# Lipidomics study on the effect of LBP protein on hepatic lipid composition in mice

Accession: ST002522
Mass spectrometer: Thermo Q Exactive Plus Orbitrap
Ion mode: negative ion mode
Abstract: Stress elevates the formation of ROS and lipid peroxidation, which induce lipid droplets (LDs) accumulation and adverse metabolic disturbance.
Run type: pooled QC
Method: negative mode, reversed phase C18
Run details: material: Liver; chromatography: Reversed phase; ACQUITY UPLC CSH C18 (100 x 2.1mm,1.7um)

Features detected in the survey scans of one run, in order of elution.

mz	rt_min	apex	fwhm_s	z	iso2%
949.7451	16.55	1.2e5	6	-	-
248.9712	16.57	5.6e5	320	-	-
701.4903	16.57	4.9e5	7	2	-
1069.8837	16.57	2.7e5	6	1	-
205.8378	16.57	2.6e5	8	-	-
1153.8634	16.57	1.4e5	6	2	-
851.7085	16.57	1.3e5	10	1	-
888.7975	16.57	1.2e5	7	1	-
1167.3714	16.57	1.0e5	7	2	-
215.0236	16.57	8.3e4	280	-	-
1403.9866	16.60	7.1e5	7	1	45
207.8349	16.60	2.7e5	8	-	-
1430.0024	16.60	2.3e5	7	1	42
714.4976	16.60	1.7e5	8	2	-
1005.8586	16.60	1.4e5	10	1	-
266.7624	16.60	1.2e5	26	-	-
1425.9685	16.60	1.2e5	8	1	-
341.1064	16.60	1.1e5	15	-	-
209.8318	16.60	9.1e4	8	-	-
262.7669	16.62	5.8e5	25	1	62
260.7699	16.62	4.4e5	26	-	-
588.6873	16.62	2.6e5	17	-	-
877.7247	16.62	1.9e5	7	1	-
1456.0164	16.62	1.4e5	10	1	39
914.8132	16.62	1.4e5	8	1	-
727.5052	16.62	8.4e4	10	2	-
361.1607	16.62	8.2e4	11	-	-
979.8446	16.64	4.8e5	8	1	-
344.1330	16.64	1.1e5	226	-	-
765.6205	16.67	3.4e5	10	1	17
791.6364	16.67	1.6e5	10	1	-
349.8724	16.69	5.6e5	49	-	-
952.8287	16.69	4.5e5	5	1	-
377.2702	16.69	2.6e5	83	1	-
223.0264	16.69	2.2e5	30	-	-
951.7615	16.69	1.4e5	7	1	-
239.0578	16.69	1.4e5	5	-	-
586.6852	16.69	1.2e5	15	-	-
925.7443	16.69	1.1e5	7	1	-
294.1770	16.69	1.1e5	92	-	-
313.0763	16.69	1.1e5	5	-	-
230.0474	16.69	1.1e5	41	-	-
236.1035	16.69	1.1e5	227	-	-
990.8447	16.71	9.0e5	5	1	30
954.8439	16.71	8.5e5	5	1	26
903.7446	16.71	1.6e5	5	1	-
892.7842	16.71	8.6e4	5	1	-
804.5715	16.78	1.2e5	5	-	-
405.2651	16.80	3.3e5	10	-	-
901.7453	16.80	2.9e5	7	1	-
927.7609	16.80	1.2e5	10	1	26
979.8475	16.80	8.9e4	4	-	-
1123.9299	16.85	2.1e5	6	1	-
890.8134	16.87	9.7e5	6	1	-
916.8292	16.87	8.9e5	7	1	23
1097.9148	16.87	4.8e5	6	1	25
239.9011	16.87	2.5e5	123	-	-
213.0182	16.87	8.8e4	11	-	-
942.8444	16.90	3.2e5	8	1	29
266.1496	16.90	1.1e5	12	-	-
669.4546	16.92	2.8e5	10	1	12
653.4600	16.92	2.3e5	10	1	-
216.0046	16.92	1.7e5	10	-	-
279.2309	16.92	1.4e5	59	1	-
459.3237	16.96	1.9e5	14	1	-
802.5558	16.96	1.3e5	4	-	-
1449.9675	16.96	9.7e4	11	-	-
491.3560	16.96	9.4e4	14	1	-
371.8983	16.96	8.6e4	14	-	-
804.5703	16.96	8.4e4	5	1	-
265.1460	16.99	9.8e5	12	-	-
248.9587	16.99	6.2e5	11	-	-
316.9455	16.99	5.8e5	11	-	-
920.8155	16.99	5.2e5	6	-	-
367.9039	16.99	3.7e5	11	-	-
379.2658	16.99	3.0e5	55	1	-
394.8878	16.99	3.0e5	12	-	-
452.9198	16.99	2.3e5	6	-	-
378.9157	16.99	2.2e5	10	-	-
980.8597	16.99	2.2e5	4	1	49
384.9326	16.99	2.2e5	10	-	-
242.9415	16.99	1.9e5	111	-	-
505.3291	16.99	1.6e5	12	-	-
1111.9285	16.99	1.4e5	4	-	-
310.9287	16.99	1.3e5	11	-	-
232.7111	16.99	1.3e5	6	-	-
326.9010	16.99	1.3e5	12	-	-
402.8820	16.99	1.0e5	11	-	-
877.6582	16.99	9.9e4	14	-	-
919.7038	16.99	9.3e4	11	-	-
232.9619	16.99	9.0e4	6	-	-
361.1607	16.99	8.6e4	12	-	-
520.9071	16.99	8.3e4	4	-	-
405.2650	17.03	3.9e5	8	1	-
359.2597	17.03	8.3e4	10	-	-
903.7608	17.06	4.6e5	4	1	-
929.7763	17.06	2.4e5	6	1	-
362.7339	17.06	1.2e5	8	-	-
281.2465	17.10	4.7e5	93	1	-
1125.9457	17.15	1.6e5	5	-	-
